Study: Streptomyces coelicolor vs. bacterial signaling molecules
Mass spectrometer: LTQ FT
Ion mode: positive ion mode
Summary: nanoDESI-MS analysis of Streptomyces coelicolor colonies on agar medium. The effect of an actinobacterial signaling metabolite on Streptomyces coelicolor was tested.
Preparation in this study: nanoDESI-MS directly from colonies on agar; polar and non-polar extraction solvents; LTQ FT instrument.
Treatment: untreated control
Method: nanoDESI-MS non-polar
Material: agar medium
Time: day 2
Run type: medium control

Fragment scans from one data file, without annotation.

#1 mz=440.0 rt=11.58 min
strong (>30%): 211.0 229.1 244.1 324.1 326.2
medium (5-30%): 183.1 212.0 213.1 230.0 325.1 327.2 421.2 422.2
weak (<5%): 293.0 308.2 342.2 423.2

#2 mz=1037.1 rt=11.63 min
strong (>30%): 1018.4 1019.4
medium (5-30%): 757.0 890.4 920.1 938.4 983.5 991.6 1005.9 1015.6 1020.5
weak (<5%): 695.7 771.4

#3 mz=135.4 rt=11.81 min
strong (>30%): 85.9 118.8
medium (5-30%): 86.9 87.9 106.8 115.9 117.0
weak (<5%): 88.9 91.0 106.0

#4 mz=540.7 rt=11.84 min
strong (>30%): 427.3 521.3 522.3 523.2
medium (5-30%): 312.2 330.3 360.3 421.3 424.2 425.3 426.3 495.4 496.1 509.0 524.3 530.8 531.4 531.9

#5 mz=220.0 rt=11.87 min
strong (>30%): 200.9
medium (5-30%): 85.9 132.0 173.1 202.0
weak (<5%): 71.9 74.0 90.0 148.0 174.0 175.9 203.0

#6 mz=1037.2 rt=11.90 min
strong (>30%): 1018.5 1019.5
medium (5-30%): 737.0 787.0 907.4 921.3 962.4 980.3 988.3 1014.6 1020.7
weak (<5%): 558.2 605.4 921.8 992.6

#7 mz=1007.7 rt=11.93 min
strong (>30%): 988.2 989.3 990.1 990.7
medium (5-30%): 779.5 821.5 859.5 861.6 886.3 945.6 969.5 971.4 978.5 980.5 983.9 985.5 991.5 993.9

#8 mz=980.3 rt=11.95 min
strong (>30%): 960.5 961.4 962.5
medium (5-30%): 635.1 881.7 883.4 897.5 921.3 931.5 934.5 935.5 936.5 943.6 946.3 947.2 949.4 958.4 963.5

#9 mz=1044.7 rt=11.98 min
strong (>30%): 1025.5 1026.2 1027.6
medium (5-30%): 839.8 860.1 929.3 946.5 1003.6 1008.3 1013.2 1023.0 1026.7 1033.6

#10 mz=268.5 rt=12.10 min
strong (>30%): 135.9 136.9 251.0
medium (5-30%): 109.8 156.0 223.1 250.0
weak (<5%): 154.9 203.0 203.9 221.1 222.2 224.1 237.1 240.1 241.0 249.0 252.0

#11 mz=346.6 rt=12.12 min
strong (>30%): 323.1 328.0 329.3 336.6 337.1
medium (5-30%): 255.3 256.0 300.2 301.2 310.2 316.1 317.0 318.3 319.1 324.3 327.3 337.9 338.8

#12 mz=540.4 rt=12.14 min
strong (>30%): 521.2 522.2 523.2 531.0
medium (5-30%): 312.2 330.3 393.2 411.3 421.3 424.2 425.2 426.2 427.3 480.3 495.2 496.3 508.1 530.1
